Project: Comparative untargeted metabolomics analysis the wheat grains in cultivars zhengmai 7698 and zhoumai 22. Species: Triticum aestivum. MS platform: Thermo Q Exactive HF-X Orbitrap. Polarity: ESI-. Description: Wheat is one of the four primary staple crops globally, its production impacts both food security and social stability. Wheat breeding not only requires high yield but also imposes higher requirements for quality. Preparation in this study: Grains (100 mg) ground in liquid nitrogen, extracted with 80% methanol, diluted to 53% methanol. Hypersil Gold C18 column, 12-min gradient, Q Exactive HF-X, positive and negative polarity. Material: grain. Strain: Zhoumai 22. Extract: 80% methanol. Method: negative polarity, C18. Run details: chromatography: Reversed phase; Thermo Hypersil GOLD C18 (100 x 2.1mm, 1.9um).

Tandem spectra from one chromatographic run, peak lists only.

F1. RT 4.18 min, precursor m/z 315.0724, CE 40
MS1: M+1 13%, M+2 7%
TOP, over 50%:
315.0727	108.0206	152.0108
HIGH, 20 to 50%:
153.0204
MID, 5 to 20%:
109.0296	215.7737	301.0004	201.9285

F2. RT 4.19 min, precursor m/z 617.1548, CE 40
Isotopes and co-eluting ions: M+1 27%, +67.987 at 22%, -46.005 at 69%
TOP, over 50%:
300.9929
HIGH, 20 to 50%:
313.3596	523.9032	77.8912

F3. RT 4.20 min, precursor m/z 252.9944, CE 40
TOP, over 50%:
197.0723	217.0849	102.0564	74.0805

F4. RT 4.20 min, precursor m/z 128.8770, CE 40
TOP, over 50%:
102.5723	106.7151	82.5340	68.7402	126.7787	57.3188

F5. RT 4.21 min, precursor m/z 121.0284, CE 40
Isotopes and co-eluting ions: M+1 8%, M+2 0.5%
TOP, over 50%:
121.0284
MID, 5 to 20%:
51.5008	116.0090

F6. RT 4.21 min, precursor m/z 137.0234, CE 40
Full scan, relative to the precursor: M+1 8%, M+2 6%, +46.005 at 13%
TOP, over 50%:
57.6713	50.1647	57.8547	96.1994	61.1138	85.8834	134.5745

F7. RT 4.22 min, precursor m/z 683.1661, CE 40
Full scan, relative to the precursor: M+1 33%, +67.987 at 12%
TOP, over 50%:
214.9957
HIGH, 20 to 50%:
300.9992	214.9702
MID, 5 to 20%:
541.5682	372.4370

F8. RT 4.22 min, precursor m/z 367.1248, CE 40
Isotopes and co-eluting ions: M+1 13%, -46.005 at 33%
TOP, over 50%:
300.9880	367.1289
HIGH, 20 to 50%:
267.9586	51.9831

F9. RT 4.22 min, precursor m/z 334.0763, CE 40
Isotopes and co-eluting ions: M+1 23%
TOP, over 50%:
266.0924	221.5599	150.0430
HIGH, 20 to 50%:
221.5378	215.4218	62.4071	101.6393	94.6527	215.4581	215.4774	91.8561	120.4848

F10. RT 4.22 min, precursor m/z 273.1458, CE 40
TOP, over 50%:
221.5614	221.5391
HIGH, 20 to 50%:
144.5651	216.6111	100.0663	132.4125	66.4045	115.2149	54.5670	65.1951

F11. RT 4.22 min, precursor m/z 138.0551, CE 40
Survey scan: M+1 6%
TOP, over 50%:
70.3314	62.3467	85.1405

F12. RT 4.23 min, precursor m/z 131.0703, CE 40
TOP, over 50%:
62.3974	88.9718
HIGH, 20 to 50%:
78.2262	56.9362	52.3025

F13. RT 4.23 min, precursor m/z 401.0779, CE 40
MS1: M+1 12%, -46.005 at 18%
TOP, over 50%:
218.8582	102.9854
HIGH, 20 to 50%:
205.0179	218.8325	401.0812	135.0309	216.2033

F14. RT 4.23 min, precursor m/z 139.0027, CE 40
TOP, over 50%:
62.3557	84.9720	82.7924	74.7591

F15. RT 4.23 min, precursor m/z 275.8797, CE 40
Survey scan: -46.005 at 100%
TOP, over 50%:
221.5559	181.8979
HIGH, 20 to 50%:
229.8762	221.5347	216.4949	106.5642	50.1439	128.0892

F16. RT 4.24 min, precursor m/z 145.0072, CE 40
TOP, over 50%:
62.3487	81.4224	110.0804	86.1687

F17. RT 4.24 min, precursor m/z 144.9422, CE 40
TOP, over 50%:
104.3585	134.5846	89.5257	102.6301	58.3057	61.3594	77.7423	59.2431

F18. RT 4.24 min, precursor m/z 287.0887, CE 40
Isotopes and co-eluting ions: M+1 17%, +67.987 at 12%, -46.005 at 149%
TOP, over 50%:
241.0859	157.0774
HIGH, 20 to 50%:
191.8795	217.0042	139.9932

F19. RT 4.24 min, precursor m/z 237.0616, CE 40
TOP, over 50%:
152.9969	207.8670	156.9702

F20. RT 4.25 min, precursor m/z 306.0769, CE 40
TOP, over 50%:
215.0574	215.0309
HIGH, 20 to 50%:
300.9913	144.0456
MID, 5 to 20%:
88.0429	60.0152	248.0890	231.9165

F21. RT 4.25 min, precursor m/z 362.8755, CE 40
TOP, over 50%:
215.0361	295.1078	300.9932	214.9901	284.0945	158.9799	215.0583	349.7592	287.7309
HIGH, 20 to 50%:
283.2112	76.9033

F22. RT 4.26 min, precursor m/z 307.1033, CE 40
TOP, over 50%:
214.9260
HIGH, 20 to 50%:
300.9896	102.9565	278.9457	260.9339
MID, 5 to 20%:
90.0449	112.9850	307.1073	201.9396

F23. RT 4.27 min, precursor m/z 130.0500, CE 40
TOP, over 50%:
62.3759	114.2657	63.7126	55.1017

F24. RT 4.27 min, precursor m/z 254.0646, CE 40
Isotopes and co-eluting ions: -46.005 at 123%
TOP, over 50%:
221.1607	186.0782
HIGH, 20 to 50%:
254.0671	159.1721	116.8886	58.0527

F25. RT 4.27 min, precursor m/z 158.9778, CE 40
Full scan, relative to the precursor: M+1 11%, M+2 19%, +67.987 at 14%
TOP, over 50%:
130.9826
HIGH, 20 to 50%:
102.9875
MID, 5 to 20%:
86.9926	114.9875	158.9792
LOW, up to 5%:
68.9944

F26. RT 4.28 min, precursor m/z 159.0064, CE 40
TOP, over 50%:
130.9825
HIGH, 20 to 50%:
102.9875
MID, 5 to 20%:
86.9926	114.9875
LOW, up to 5%:
70.9976	92.9949

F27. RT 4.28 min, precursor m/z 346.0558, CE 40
TOP, over 50%:
346.0583	78.9584	300.9802
HIGH, 20 to 50%:
215.2488	215.2622	149.0158	90.0683

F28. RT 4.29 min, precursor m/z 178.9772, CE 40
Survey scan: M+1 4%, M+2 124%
TOP, over 50%:
134.9869
HIGH, 20 to 50%:
90.9969	178.9790
MID, 5 to 20%:
150.9530	122.9582	59.0126

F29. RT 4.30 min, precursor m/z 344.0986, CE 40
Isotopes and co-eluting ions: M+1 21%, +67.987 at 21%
TOP, over 50%:
300.9936
HIGH, 20 to 50%:
164.0366	192.8145	145.9625	59.0131

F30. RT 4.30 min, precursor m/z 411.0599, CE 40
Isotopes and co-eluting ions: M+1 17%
TOP, over 50%:
221.5515	96.9594	214.4679
HIGH, 20 to 50%:
221.5728	277.4152	239.9642	141.6994	214.4494	51.8752

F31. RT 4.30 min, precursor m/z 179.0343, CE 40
TOP, over 50%:
134.9869
HIGH, 20 to 50%:
90.9969
MID, 5 to 20%:
150.9532	179.0368	59.0127	71.0133	122.9580
LOW, up to 5%:
92.9956	89.0243

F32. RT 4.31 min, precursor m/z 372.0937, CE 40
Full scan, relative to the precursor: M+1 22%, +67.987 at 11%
TOP, over 50%:
249.0624	122.0249
HIGH, 20 to 50%:
214.9379	163.0915
MID, 5 to 20%:
214.8915

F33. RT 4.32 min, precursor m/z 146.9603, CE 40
TOP, over 50%:
62.3758	84.8944	56.5518	84.0999	55.0608

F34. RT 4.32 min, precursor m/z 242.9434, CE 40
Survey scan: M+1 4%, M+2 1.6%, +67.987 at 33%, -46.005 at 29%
TOP, over 50%:
174.9552	146.9600
MID, 5 to 20%:
118.9650	216.9260	216.9519

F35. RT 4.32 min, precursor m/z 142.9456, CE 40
TOP, over 50%:
87.8350	62.3494	87.2975	63.0925	73.6667	61.8741

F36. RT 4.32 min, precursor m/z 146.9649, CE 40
TOP, over 50%:
62.3784	72.7372	122.8179	70.0374	102.0763

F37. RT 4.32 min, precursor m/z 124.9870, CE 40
TOP, over 50%:
62.4253
HIGH, 20 to 50%:
58.5778	63.4068	59.0200

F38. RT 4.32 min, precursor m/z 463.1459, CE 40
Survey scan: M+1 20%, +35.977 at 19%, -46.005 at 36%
TOP, over 50%:
214.0322	213.9664	300.9797	293.6895	407.3719	55.0373	106.0966	318.9988
HIGH, 20 to 50%:
242.1629

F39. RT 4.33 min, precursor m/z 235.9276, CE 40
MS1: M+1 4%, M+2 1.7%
TOP, over 50%:
218.5855
HIGH, 20 to 50%:
152.9972	62.3664	187.2746	92.1002

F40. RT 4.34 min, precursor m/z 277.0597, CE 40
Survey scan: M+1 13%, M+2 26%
TOP, over 50%:
62.4711
HIGH, 20 to 50%:
113.1000	52.3671	65.2601	117.2332	77.9098
